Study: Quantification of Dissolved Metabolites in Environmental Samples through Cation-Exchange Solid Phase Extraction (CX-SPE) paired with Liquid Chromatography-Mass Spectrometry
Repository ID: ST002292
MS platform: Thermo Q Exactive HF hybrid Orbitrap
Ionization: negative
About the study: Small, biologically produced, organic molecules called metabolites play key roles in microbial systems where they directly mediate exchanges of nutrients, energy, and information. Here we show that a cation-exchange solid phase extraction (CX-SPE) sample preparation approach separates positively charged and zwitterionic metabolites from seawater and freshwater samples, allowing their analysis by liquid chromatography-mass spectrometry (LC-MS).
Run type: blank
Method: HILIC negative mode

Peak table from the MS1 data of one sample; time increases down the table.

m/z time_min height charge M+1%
96.969 20.82 1.5e5 - -
61.002 20.84 1.5e5 - -
114.935 20.84 9.1e4 - -
117.019 20.84 9.0e4 - -
134.864 20.87 4.2e4 - -
196.062 20.89 1.1e5 - -
155.035 20.89 9.1e4 - -
143.035 20.89 7.6e4 - -
61.998 20.89 6.1e4 - -
230.068 20.89 5.7e4 - -
181.051 20.89 5.1e4 - -
267.100 20.89 4.9e4 - -
192.089 20.89 4.3e4 - -
146.046 20.89 4.1e4 - -
93.028 20.89 4.0e4 - -
134.054 20.89 4.0e4 - -
416.842 20.90 6.2e4 - -
227.119 20.90 4.9e4 - -
114.935 20.92 8.5e4 - -
370.864 20.92 8.2e4 - -
156.943 20.92 6.3e4 - -
90.970 20.94 2.1e5 - -
61.002 20.95 9.5e4 - -
177.078 20.97 2.7e5 - -
146.035 20.97 2.4e5 - -
144.056 20.97 2.2e5 - -
190.073 20.97 2.1e5 - -
151.062 20.97 1.2e5 - -
200.057 20.97 1.0e5 - -
158.035 20.97 8.8e4 - -
162.078 20.97 8.6e4 - -
146.054 20.97 8.3e4 - -
239.105 20.97 7.9e4 - -
158.072 20.97 7.7e4 - -
241.085 20.97 7.1e4 - -
350.870 20.97 6.2e4 - -
244.084 20.97 6.1e4 - -
189.041 20.97 5.9e4 - -
237.089 20.97 5.8e4 - -
172.070 20.97 4.9e4 - -
188.046 20.97 4.3e4 - -
258.100 20.97 4.1e4 - -
122.024 20.98 5.0e4 - -
223.074 20.98 4.5e4 - -
212.017 21.03 5.6e4 - -
234.100 21.03 4.6e4 - -
178.933 21.03 4.1e4 - -
100.003 21.05 8.3e4 - -
61.027 21.08 6.8e4 - -
96.056 21.10 1.7e5 - -
179.057 21.10 1.3e5 - -
117.045 21.10 7.8e4 - -
360.889 21.10 4.0e4 - -
201.078 21.11 1.7e5 - -
226.073 21.11 8.8e4 - -
172.051 21.11 8.4e4 - -
61.017 21.11 7.8e4 - -
192.077 21.11 6.9e4 - -
132.039 21.11 6.8e4 - -
253.085 21.11 5.0e4 - -
218.105 21.11 4.7e4 - -
131.043 21.11 4.7e4 - -
286.891 21.11 4.5e4 - -
209.068 21.11 4.2e4 - -
215.057 21.11 4.2e4 - -
180.926 21.15 5.1e4 - -
334.897 21.16 3.1e5 - -
61.027 21.16 5.7e4 - -
118.951 21.16 5.2e4 - -
227.105 21.16 4.6e4 - -
82.960 21.16 3.9e4 - -
202.073 21.18 2.5e5 1 15
133.040 21.18 2.5e5 - -
193.073 21.18 1.5e5 - -
185.083 21.18 1.1e5 - -
191.093 21.18 1.1e5 - -
154.061 21.18 1.1e5 - -
142.040 21.18 1.0e5 - -
176.046 21.18 1.0e5 - -
232.084 21.18 1.0e5 - -
169.051 21.18 9.6e4 - -
440.861 21.18 9.4e4 - -
95.060 21.18 7.6e4 - -
217.073 21.18 7.3e4 - -
132.867 21.18 6.7e4 - -
176.057 21.18 6.6e4 - -
153.066 21.18 6.5e4 - -
147.056 21.18 6.5e4 - -
227.057 21.18 6.2e4 - -
227.115 21.18 5.3e4 - -
112.050 21.18 5.3e4 - -
119.035 21.18 4.8e4 - -
119.043 21.18 4.7e4 - -
158.016 21.18 4.0e4 - -
231.089 21.18 3.9e4 - -
216.089 21.20 1.9e5 - -
144.975 21.20 1.7e5 - -
210.078 21.20 1.3e5 - -
141.000 21.20 1.1e5 - -
156.056 21.20 1.1e5 - -
164.082 21.20 9.9e4 - -
119.060 21.20 9.9e4 - -
243.100 21.20 7.7e4 - -
109.941 21.20 7.1e4 - -
220.084 21.20 6.8e4 - -
212.132 21.20 6.6e4 - -
123.038 21.20 5.9e4 - -
257.116 21.20 4.5e4 - -
137.940 21.21 2.3e5 - -
268.925 21.21 1.4e5 - -
114.935 21.21 7.7e4 - -
197.083 21.21 4.5e4 - -
61.004 21.23 9.3e4 - -
146.965 21.23 8.2e4 - -
347.886 21.23 5.1e4 - -
123.067 21.23 4.8e4 - -
141.000 21.24 1.2e5 - -
96.987 21.28 5.4e4 - -
94.992 21.29 2.5e5 - -
164.035 21.29 4.3e4 - -
134.864 21.29 4.2e4 - -
118.008 21.29 4.2e4 - -
214.081 21.31 2.2e5 - -
92.049 21.31 1.8e5 - -
85.028 21.31 9.3e4 - -
125.899 21.31 5.7e4 - -
215.094 21.31 5.0e4 - -
114.935 21.33 7.2e4 - -
61.027 21.33 6.1e4 - -
61.036 21.33 5.0e4 - -
253.085 21.33 4.1e4 - -
262.908 21.34 5.0e4 - -
137.046 21.36 1.0e5 - -
94.040 21.36 7.3e4 - -
168.077 21.36 6.2e4 - -
61.009 21.36 4.5e4 - -
258.100 21.36 4.3e4 - -
134.071 21.38 1.4e5 - -
101.023 21.38 1.3e5 - -
228.089 21.38 1.2e5 - -
185.046 21.38 6.9e4 - -
171.102 21.38 4.7e4 - -
206.068 21.38 4.3e4 - -
224.094 21.38 3.9e4 - -
223.073 21.39 4.7e4 - -
147.067 21.41 3.2e5 - -
161.046 21.41 2.8e5 - -
138.066 21.41 2.8e5 - -
160.051 21.41 2.8e5 - -
140.046 21.41 2.7e5 - -
173.046 21.41 2.5e5 - -
214.080 21.41 2.3e5 - -
172.062 21.41 2.3e5 - -
164.046 21.41 2.2e5 - -
146.035 21.41 2.2e5 - -
166.062 21.41 2.1e5 - -
178.062 21.41 2.1e5 - -
198.078 21.41 2.1e5 - -
135.055 21.41 2.0e5 - -
67.029 21.41 1.9e5 - -
139.050 21.41 1.9e5 - -
146.071 21.41 1.8e5 - -
84.019 21.41 1.7e5 - -
127.050 21.41 1.7e5 - -
173.083 21.41 1.7e5 - -
184.062 21.41 1.6e5 - -
174.067 21.41 1.5e5 - -
108.056 21.41 1.5e5 - -
188.057 21.41 1.5e5 - -
165.077 21.41 1.4e5 - -
160.062 21.41 1.2e5 - -
158.046 21.41 1.2e5 - -
183.067 21.41 1.2e5 - -
135.067 21.41 1.1e5 - -
104.024 21.41 1.1e5 - -
200.094 21.41 1.1e5 - -
72.008 21.41 1.1e5 - -
180.077 21.41 9.8e4 - -
230.105 21.41 9.6e4 - -
199.062 21.41 9.5e4 - -
190.062 21.41 9.4e4 - -
255.100 21.41 8.8e4 - -
207.088 21.41 8.5e4 - -
155.036 21.41 8.0e4 - -
141.066 21.41 6.5e4 - -
164.057 21.41 6.5e4 - -
181.073 21.41 6.0e4 - -
108.032 21.41 6.0e4 - -
192.089 21.41 5.8e4 - -
144.019 21.41 5.8e4 - -
227.112 21.41 5.5e4 - -
218.105 21.41 5.3e4 - -
217.084 21.41 5.2e4 - -
201.089 21.41 5.2e4 - -
246.100 21.41 5.1e4 - -
328.880 21.41 5.1e4 - -
215.068 21.41 4.9e4 - -
252.100 21.41 4.9e4 - -
160.070 21.41 4.6e4 - -
139.062 21.41 4.6e4 - -
188.046 21.41 4.1e4 - -
195.088 21.41 3.9e4 - -
111.055 21.42 3.2e5 - -
186.078 21.42 3.0e5 - -
187.062 21.42 2.9e5 1 14
116.024 21.42 2.4e5 - -
205.073 21.42 1.5e5 - -
191.057 21.42 1.4e5 - -
151.051 21.42 1.2e5 - -
93.045 21.42 5.8e4 - -
84.044 21.42 5.8e4 - -
108.044 21.42 5.3e4 - -
114.935 21.44 1.0e5 - -
139.006 21.44 7.5e4 - -
222.915 21.44 5.9e4 - -
400.868 21.46 2.1e5 - -
212.019 21.46 5.6e4 - -
365.869 21.46 4.3e4 - -
61.996 21.47 3.0e5 - -
61.115 21.47 1.8e5 - -
99.055 21.47 8.1e4 - -
92.032 21.47 8.0e4 - -
157.086 21.47 4.3e4 - -
157.011 21.50 6.7e4 - -
135.019 21.54 1.3e5 - -
109.003 21.56 8.6e4 - -
